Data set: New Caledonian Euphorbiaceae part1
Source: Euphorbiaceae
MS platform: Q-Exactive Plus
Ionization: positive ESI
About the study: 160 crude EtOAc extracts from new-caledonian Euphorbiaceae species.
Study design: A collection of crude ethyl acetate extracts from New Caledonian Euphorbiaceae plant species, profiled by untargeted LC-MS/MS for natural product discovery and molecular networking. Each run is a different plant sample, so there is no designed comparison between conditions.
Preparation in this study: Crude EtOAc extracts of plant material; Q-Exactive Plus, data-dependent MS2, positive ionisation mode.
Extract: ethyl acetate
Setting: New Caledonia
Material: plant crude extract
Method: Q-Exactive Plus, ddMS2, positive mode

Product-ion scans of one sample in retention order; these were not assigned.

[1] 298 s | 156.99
74.9380	30
78.9974	6
92.9484	10
97.0079	14
106.9921	34
115.9642	100
125.0025	51
133.9746	23

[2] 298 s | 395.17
57.0705	4
81.0703	4
98.0967	100
99.1001	4
182.1536	14
197.2010	54
311.1168	56
312.1197	7
377.3526	25
378.3560	4

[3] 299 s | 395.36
98.0967	100
99.1001	4
182.1539	17
197.2010	43
198.2042	4
311.1169	54
312.1201	8
377.3522	19
378.3566	3
395.3622	15

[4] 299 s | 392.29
57.0706	13
64.0558	12
71.0861	14
149.0232	100
150.0263	12

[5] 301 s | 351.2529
81.0702	57
93.0701	78
105.0700	55
107.0855	60
119.0854	73
121.1011	54
133.1009	75
135.1166	59
147.1165	78
259.2052	100

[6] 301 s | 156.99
74.9380	30
78.9974	5
92.9484	11
97.0078	13
106.9921	29
115.9641	100
125.0025	46
133.9745	24

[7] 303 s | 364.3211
88.0762	8
91.0546	100
92.0580	4
102.0914	5
118.0863	6
242.2474	12
256.2632	56
257.2666	6
272.2581	37
364.3207	30

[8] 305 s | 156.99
74.9380	30
78.9975	6
92.9484	10
97.0079	14
106.9921	30
115.9642	100
125.0025	50
133.9745	24

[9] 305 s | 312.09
95.0494	8
217.0411	9
233.0360	9
235.0516	100
236.0549	22
312.0862	10

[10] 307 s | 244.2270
57.0705	14
62.0607	100
71.0861	10
81.0701	4
85.1016	8
95.0858	7
109.1012	5
226.2158	4
227.2002	10
233.8990	4

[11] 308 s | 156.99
74.9380	29
78.9975	4
92.9484	10
97.0079	12
106.9921	26
115.9642	100
125.0025	40
133.9746	24

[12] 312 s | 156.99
74.9380	31
78.9974	4
92.9484	10
97.0078	11
106.9921	25
115.9641	100
125.0025	40
133.9745	24

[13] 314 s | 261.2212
81.0703	81
93.0702	100
95.0858	67
107.0858	92
121.1013	93
135.1168	87
149.1324	71
163.1479	56
243.2106	65
261.2211	81

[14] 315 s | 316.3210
57.0705	14
70.0657	7
71.0861	12
85.1017	6
88.0760	28
106.0865	69
298.3095	3
316.3207	100

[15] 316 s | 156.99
74.9380	30
78.9975	4
92.9484	10
97.0079	10
106.9921	21
115.9642	100
125.0025	34
133.9746	23

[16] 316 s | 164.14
72.9377	16
84.9600	2
90.9480	7
113.9638	62
131.9742	18
147.0438	2
164.1432	100

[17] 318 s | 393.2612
57.0705	4
71.0861	4
146.8208	2
149.0233	32
150.0264	17
177.8058	3
393.2605	100

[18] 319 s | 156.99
74.9380	30
78.9975	4
92.9484	10
97.0078	11
106.9921	22
115.9641	100
125.0025	36
133.9745	22

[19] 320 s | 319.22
60.0450	4
64.0862	27
81.0703	4
164.0399	67
165.0480	100
166.0512	4
279.0663	4
301.2132	5
319.2237	28

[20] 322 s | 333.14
131.0002	31
140.9846	27
143.0003	30
154.9999	27
169.0157	40
174.9898	70
185.0107	53
189.0054	100
203.0210	38
315.1633	63

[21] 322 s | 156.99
74.9381	31
78.9975	3
92.9484	11
97.0079	10
106.9922	19
115.9642	100
125.0026	31
133.9746	23

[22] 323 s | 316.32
57.0705	2
70.0657	3
71.0860	2
88.0761	10
102.0916	3
106.0865	11
272.2958	1
298.3104	10
299.3134	1
316.3208	100

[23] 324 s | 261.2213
81.0703	71
93.0702	100
95.0857	57
107.0859	88
121.1013	87
135.1167	68
147.1167	70
203.1794	79
243.2100	52
261.2207	53

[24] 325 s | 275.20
81.0703	42
91.0547	39
93.0701	30
105.0700	67
107.0859	30
119.0857	81
133.1010	84
145.1012	29
147.1167	57
275.2004	100

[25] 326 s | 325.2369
71.0860	54
81.0703	41
95.0857	37
99.0807	29
109.0651	29
121.1013	30
165.1273	100
181.1585	27
289.2152	25
307.2277	28

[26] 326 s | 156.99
74.9380	30
78.9974	3
92.9483	10
97.0078	9
106.9921	20
115.9641	100
125.0024	31
133.9744	24

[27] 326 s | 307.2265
69.0704	8
71.0860	9
81.0703	11
95.0857	9
109.0650	21
165.1271	100
166.1305	8
251.1635	7
289.2159	8
307.2270	6

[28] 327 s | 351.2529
67.0548	37
71.0860	100
79.0547	37
81.0703	48
93.0702	61
95.0858	35
99.0807	51
107.0858	40
121.1012	30
179.1427	54

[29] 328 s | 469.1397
63.9695	39
67.0548	3
71.0861	3
89.0602	4
179.0674	4
257.0340	100
258.0378	6
441.1069	14
469.1397	79

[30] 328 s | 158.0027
55.9350	26
74.9380	37
76.9334	26
97.0078	29
106.9921	62
115.9642	100
117.9595	86
125.0025	92
128.9507	31
133.9745	23

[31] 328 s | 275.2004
81.0703	35
91.0546	47
93.0702	31
105.0701	79
119.0856	82
133.1011	100
145.1011	32
147.1168	74
219.1740	68
275.2003	87

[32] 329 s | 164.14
72.9376	14
90.9480	6
95.0857	2
100.0246	2
107.0857	2
113.9638	54
131.9741	17
164.1431	100

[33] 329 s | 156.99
74.9380	31
92.9484	10
97.0078	8
106.9921	17
115.9641	100
125.0025	28
133.9745	23

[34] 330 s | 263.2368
57.0705	24
67.0548	55
69.0704	24
81.0703	100
83.0859	25
95.0858	98
109.1013	66
123.1167	30
245.2264	24
263.2368	24

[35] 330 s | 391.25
57.0706	11
71.0861	13
149.0232	100
150.0269	5
196.0731	3
391.2467	11

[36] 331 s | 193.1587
69.0704	43
93.0702	34
107.0857	44
109.0650	87
119.0856	42
123.1169	43
133.1011	42
135.1168	80
175.1481	83
193.1587	100

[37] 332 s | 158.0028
55.9351	23
74.9380	39
76.9335	25
97.0079	25
106.9922	54
115.9642	100
117.9596	84
125.0025	85
128.9507	28
133.9746	22

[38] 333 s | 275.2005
67.0547	57
79.0547	49
93.0701	51
105.0700	74
107.0858	62
119.0855	77
133.1011	80
147.1167	64
149.0960	100
275.2003	78

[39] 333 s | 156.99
74.9380	30
92.9484	10
97.0079	8
106.9921	16
115.9641	100
125.0025	25
133.9745	24

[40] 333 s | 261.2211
81.0703	73
93.0701	57
95.0857	71
107.0856	61
121.1012	81
135.1167	83
147.1164	76
161.1321	66
187.1479	63
203.1792	100

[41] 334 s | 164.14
72.9376	16
90.9479	6
100.0246	2
107.0856	2
113.9637	61
131.9741	19
164.1430	100

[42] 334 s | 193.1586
93.0701	32
95.0495	34
107.0856	38
109.0649	100
119.0854	34
123.1167	29
133.1008	27
135.1166	53
175.1479	62
193.1584	87

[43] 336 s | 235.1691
57.0705	36
81.0702	2
104.0711	1
107.0858	2
179.1064	41
180.1097	4
219.1377	2
235.1690	100

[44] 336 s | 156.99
74.9380	29
92.9484	10
97.0079	6
106.9922	14
115.9642	100
125.0025	23
133.9745	23

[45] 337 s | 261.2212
81.0703	59
93.0702	77
95.0858	64
107.0857	100
109.1014	69
121.1011	81
135.1167	68
203.1794	61
243.2105	71
261.2213	58

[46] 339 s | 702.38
347.0948	8
539.3188	100
540.3227	62
541.3251	9
702.3752	70

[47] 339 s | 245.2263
81.0704	56
93.0703	43
95.0859	63
119.0856	46
121.1012	71
133.1012	81
147.1168	55
161.1324	86
175.1481	51
245.2263	100

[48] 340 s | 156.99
74.9380	31
92.9484	12
97.0079	7
106.9922	15
115.9642	100
125.0025	23
133.9746	24

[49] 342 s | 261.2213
79.0547	46
81.0703	77
93.0703	89
95.0859	72
107.0858	81
121.1012	100
135.1167	74
149.1325	48
243.2107	76
261.2212	60

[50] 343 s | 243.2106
121.1013	21
131.0856	21
133.1012	21
145.1012	24
147.1168	29
159.1168	25
161.1324	37
173.1325	36
187.1481	26
243.2107	100

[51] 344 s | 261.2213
67.0549	56
79.0548	56
81.0704	85
93.0703	100
95.0859	72
107.0858	85
121.1013	90
135.1169	70
149.1325	56
261.2211	49

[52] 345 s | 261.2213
79.0547	52
81.0703	69
93.0702	100
95.0858	66
107.0857	85
121.1012	86
135.1167	79
149.1322	58
243.2103	50
261.2209	61

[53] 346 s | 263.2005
67.0548	10
81.0703	16
93.0702	16
95.0858	93
107.0858	23
109.1014	12
121.1013	22
123.0805	100
137.0959	24
187.1480	13

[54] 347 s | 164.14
63.9248	3
72.9376	16
90.9480	6
107.0859	2
113.9638	61
131.9741	17
164.1431	100

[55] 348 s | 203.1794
81.0703	30
95.0858	44
105.0701	72
107.0857	26
109.1013	42
119.0856	41
133.1011	47
147.1166	100
161.1324	35
203.1792	98

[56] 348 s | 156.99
74.9380	30
92.9484	11
97.0078	5
106.9921	11
115.9641	100
125.0025	18
133.9745	25

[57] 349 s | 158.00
74.9380	36
76.9334	26
97.0079	17
106.9922	36
115.9642	100
117.9596	86
125.0025	57
128.9507	18
133.9746	23
135.9700	19

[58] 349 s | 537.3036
81.0701	3
174.8860	3
239.0712	3
255.2898	3
422.3253	3
537.3029	100

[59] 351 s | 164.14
72.9377	13
90.9481	5
100.0245	2
105.0340	2
107.0856	2
113.9639	49
131.9743	14
164.1433	100

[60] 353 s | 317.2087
60.0450	25
81.0704	15
95.0855	11
109.1013	21
119.0851	13
121.1004	12
143.8506	11
262.1433	17
317.2098	100

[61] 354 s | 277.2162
67.0548	37
79.0547	57
81.0703	57
93.0702	100
95.0857	47
107.0857	74
121.1012	59
135.1167	63
149.1323	29
235.1688	51

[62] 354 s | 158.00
74.9380	37
76.9334	25
97.0079	15
106.9921	30
115.9641	100
117.9595	84
125.0025	49
128.9507	15
133.9745	24
135.9699	19

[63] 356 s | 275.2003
69.0704	6
95.0858	6
111.0806	25
123.0804	8
135.0804	16
171.1166	8
181.1225	7
191.1428	100
192.1465	9
275.1999	8

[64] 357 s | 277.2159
67.0548	85
69.0705	74
79.0547	72
81.0340	84
81.0704	82
93.0702	100
95.0495	72
107.0857	70
151.1118	46
277.2161	52

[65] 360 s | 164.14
72.9376	12
90.9480	5
100.0247	2
107.0856	2
113.9638	49
131.9742	15
164.1432	100

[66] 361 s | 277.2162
67.0548	63
69.0704	49
79.0547	62
81.0703	86
93.0701	100
95.0495	42
95.0858	57
107.0857	68
121.1012	65
135.1168	56

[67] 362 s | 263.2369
57.0705	21
67.0548	64
81.0703	97
93.0701	22
95.0858	100
109.1013	67
121.1012	25
123.1168	26
245.2261	25
263.2363	23

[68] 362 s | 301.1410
165.9778	100
166.9825	4
183.9888	4
253.0754	4
301.1419	25

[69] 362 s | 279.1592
57.0706	27
67.0548	12
81.0704	15
93.0702	6
95.0858	15
99.0443	8
109.1015	6
149.0232	100
150.0262	7
156.0359	9

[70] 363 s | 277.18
67.0548	13
69.0704	14
79.0547	17
81.0703	25
93.0702	31
95.0858	16
107.0857	21
121.1013	15
135.1167	12
137.0596	100

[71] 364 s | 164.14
72.9376	12
90.9481	6
95.0858	2
100.0244	3
107.0858	2
113.9638	49
131.9742	14
164.1432	100

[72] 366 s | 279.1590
57.0706	11
67.0548	7
69.0703	4
71.0860	4
81.0703	11
93.0702	3
95.0859	11
109.1013	7
149.0232	100
150.0267	5

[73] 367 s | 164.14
72.9376	14
90.9480	6
107.0857	2
113.9638	49
119.0855	3
131.9742	14
137.0595	2
137.0960	2
147.0804	2
164.1432	100

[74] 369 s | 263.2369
67.0548	61
81.0703	100
83.0860	20
93.0702	21
95.0859	96
109.1014	61
121.1013	23
123.1170	26
245.2260	24
263.2366	26

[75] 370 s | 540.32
65.9105	1
185.0422	6
259.0782	1
321.2279	1
377.2668	2
378.2699	1
540.3226	100

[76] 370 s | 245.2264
81.0704	48
93.0702	45
95.0859	64
107.0858	42
121.1013	61
133.1012	69
147.1168	52
161.1324	79
175.1481	50
245.2262	100

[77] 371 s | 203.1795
95.0858	56
105.0701	21
107.0857	33
109.1013	41
119.0856	19
121.1013	19
133.1011	22
147.1167	44
161.1323	20
203.1792	100

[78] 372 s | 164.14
64.0324	3
72.9376	13
81.0702	2
90.9480	6
100.0244	2
107.0855	2
113.9638	52
119.0854	2
131.9742	17
164.1432	100

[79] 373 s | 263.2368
67.0548	69
69.0704	21
81.0703	100
83.0859	25
93.0702	21
95.0858	87
109.1014	57
121.1011	28
123.1170	28
245.2263	22

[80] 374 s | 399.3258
81.0703	51
95.0858	100
107.0856	45
109.1013	51
121.1012	55
133.1014	29
135.1166	64
147.1167	38
149.1322	41
191.1791	50

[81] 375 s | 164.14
64.0895	2
72.9376	14
90.9480	6
107.0855	2
113.9637	58
131.9741	18
164.1431	100

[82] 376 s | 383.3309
63.9856	47
81.0703	51
85.0652	100
95.0858	84
107.0857	59
109.1013	78
119.0856	45
121.1013	53
133.1011	44
161.1321	41

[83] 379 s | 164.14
64.9525	2
72.9376	14
90.9481	5
107.0858	2
113.9638	53
131.9741	15
164.1432	100

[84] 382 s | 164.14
72.9376	12
90.9480	5
100.0247	2
107.0856	1
113.9638	44
131.9741	14
164.1432	100

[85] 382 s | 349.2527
81.0703	61
93.0701	69
95.0858	74
105.0700	61
107.0857	84
109.1013	52
119.0855	97
121.1012	100
133.1012	75
145.1011	86

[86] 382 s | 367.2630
81.0703	73
93.0702	68
95.0859	70
105.0700	69
107.0857	76
119.0855	100
121.1012	62
131.0858	65
133.1013	69
145.1010	96

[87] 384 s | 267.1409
63.9783	16
73.0473	66
91.0577	100
166.0441	24
181.0675	15
194.0093	13
208.0911	62
220.8834	10
239.1460	49
267.1401	30

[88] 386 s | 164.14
72.9376	13
90.9480	6
100.0243	2
107.0858	2
113.9637	47
131.9740	15
164.1431	100

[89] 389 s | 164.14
64.0114	2
72.9376	14
90.9480	6
107.0857	2
113.9638	50
131.9741	15
164.1432	100

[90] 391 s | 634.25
179.0676	4
225.0732	4
253.1045	100
254.1084	17
281.1357	66
282.1389	15
393.1078	6
634.2473	3

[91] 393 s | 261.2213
67.0548	51
79.0547	57
81.0703	72
93.0702	100
95.0859	67
107.0857	84
121.1013	89
135.1167	72
149.1324	57
261.2210	58

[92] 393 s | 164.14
72.9377	13
81.0703	2
90.9481	6
107.0858	3
113.9639	49
121.1011	2
131.9742	15
135.1043	2
140.9843	5
164.1432	100

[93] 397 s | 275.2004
81.0703	38
91.0545	35
93.0701	41
105.0701	62
107.0857	39
119.0856	73
133.1011	100
147.1167	51
149.0959	52
275.2003	84

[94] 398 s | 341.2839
81.0703	81
93.0702	59
95.0858	87
107.0857	69
109.1014	55
119.0856	100
121.1012	72
135.1168	53
149.1323	61
283.2417	69

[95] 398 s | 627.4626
67.0548	75
79.0547	46
81.0703	100
93.0702	79
95.0858	84
107.0858	54
109.1014	44
119.0856	49
121.1011	42
133.1011	43

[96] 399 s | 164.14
72.9376	16
90.9480	7
107.0857	3
113.9638	62
131.9741	18
164.1431	100

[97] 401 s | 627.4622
67.0548	76
69.0704	43
79.0547	48
81.0703	100
93.0702	74
95.0859	90
107.0857	61
119.0856	44
121.1012	50
135.1169	39

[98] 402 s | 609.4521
67.0548	61
81.0703	100
93.0702	70
95.0859	87
105.0701	55
107.0858	55
109.1014	61
119.0856	57
121.1013	53
145.1010	63

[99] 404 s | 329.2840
69.0705	46
81.0704	48
93.0370	50
95.0859	100
107.0856	53
109.1014	78
121.1012	87
147.1168	58
161.1326	58
173.1323	51

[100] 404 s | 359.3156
57.0706	100
67.0548	22
69.0705	22
71.0861	85
81.0704	36
83.0860	27
85.1017	50
95.0859	52
97.1016	24
109.1015	28
